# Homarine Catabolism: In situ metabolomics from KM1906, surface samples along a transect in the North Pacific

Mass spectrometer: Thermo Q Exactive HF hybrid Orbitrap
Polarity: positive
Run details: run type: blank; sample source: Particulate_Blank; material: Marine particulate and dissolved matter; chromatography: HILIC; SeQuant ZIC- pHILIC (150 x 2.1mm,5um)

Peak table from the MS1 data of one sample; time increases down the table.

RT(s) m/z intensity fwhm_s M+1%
790 329.965 3.4e4 38 -
790 140.067 3.2e4 43 -
790 248.170 3.0e4 37 -
790 73.066 2.8e4 12 -
790 412.949 2.3e4 7 -
790 115.076 2.3e4 13 -
791 123.007 7.2e4 64 -
791 172.116 3.5e4 35 -
791 129.102 2.7e4 8 -
791 314.147 2.4e4 6 -
792 197.995 3.3e4 51 -
792 355.934 3.3e4 11 -
792 171.138 3.1e4 18 -
792 118.123 2.9e4 18 -
792 316.000 2.7e4 13 -
792 211.097 2.3e4 4 -
793 243.017 3.5e4 54 -
793 497.918 3.0e4 7 -
793 201.018 3.0e4 6 -
793 86.097 2.7e4 14 -
793 84.056 2.4e4 18 -
794 130.086 3.1e4 36 -
794 88.051 2.9e4 17 -
794 192.062 2.7e4 8 -
795 134.999 3.2e4 23 -
795 96.056 2.8e4 33 -
795 184.075 2.8e4 12 -
796 156.983 9.2e4 56 -
796 216.095 5.5e4 24 -
796 308.991 4.1e4 131 -
796 141.014 2.8e4 16 -
796 98.978 2.7e4 21 -
796 236.954 2.6e4 15 -
797 227.248 4.8e4 17 -
797 262.050 3.5e4 23 -
797 179.054 3.2e4 16 -
797 310.045 2.8e4 21 -
797 84.019 2.5e4 10 -
797 66.035 2.4e4 5 -
798 101.071 4.8e4 25 -
798 396.037 3.6e4 10 -
798 234.134 2.3e4 21 -
800 132.966 6.9e4 41 -
800 83.018 5.1e4 28 -
800 101.028 4.5e4 19 -
800 350.018 3.4e4 10 -
800 97.065 2.6e4 22 -
800 225.984 2.6e4 8 -
800 196.961 2.5e4 7 -
800 205.086 2.4e4 11 -
800 167.107 2.3e4 9 -
800 270.012 8.1e4 102 -
800 343.154 3.8e4 106 -
800 153.033 3.2e4 36 -
800 172.153 2.8e4 6 -
801 139.123 9.6e4 64 -
801 141.074 8.0e4 5 -
801 498.951 5.0e4 86 -
801 138.055 4.9e4 10 -
801 499.953 3.7e4 10 -
801 180.073 3.2e4 11 -
801 123.113 3.1e4 14 -
801 122.687 2.7e4 10 -
801 215.164 2.4e4 7 -
802 116.071 3.9e4 22 -
802 230.085 3.5e4 8 -
802 503.913 3.4e4 21 -
802 191.164 2.8e4 10 -
802 81.521 2.7e4 10 -
803 454.961 4.1e4 63 -
803 201.018 2.8e4 7 -
803 229.199 2.6e4 5 -
803 144.139 2.5e4 15 -
803 200.983 2.5e4 6 -
803 272.143 2.4e4 9 -
804 167.062 2.6e4 14 -
805 142.048 4.8e4 29 -
806 111.541 3.2e4 5 -
807 73.532 1.0e5 24 -
807 181.012 3.9e4 9 -
807 228.019 3.6e4 18 -
807 101.028 2.9e4 21 -
807 188.924 2.3e4 14 -
808 122.097 3.6e4 17 -
808 197.995 3.0e4 21 -
808 647.885 2.9e4 23 -
808 191.957 2.6e4 5 -
809 160.013 1.0e5 118 -
809 157.980 9.9e4 125 -
809 125.020 8.7e4 56 -
809 221.024 7.9e4 137 -
809 179.997 4.6e4 67 -
809 135.102 3.7e4 44 -
809 502.915 3.4e4 22 -
809 543.942 3.4e4 12 -
809 214.972 2.7e4 37 -
809 198.185 2.6e4 10 -
809 354.978 2.5e4 19 -
810 198.009 1.0e5 77 -
810 271.008 8.7e4 131 -
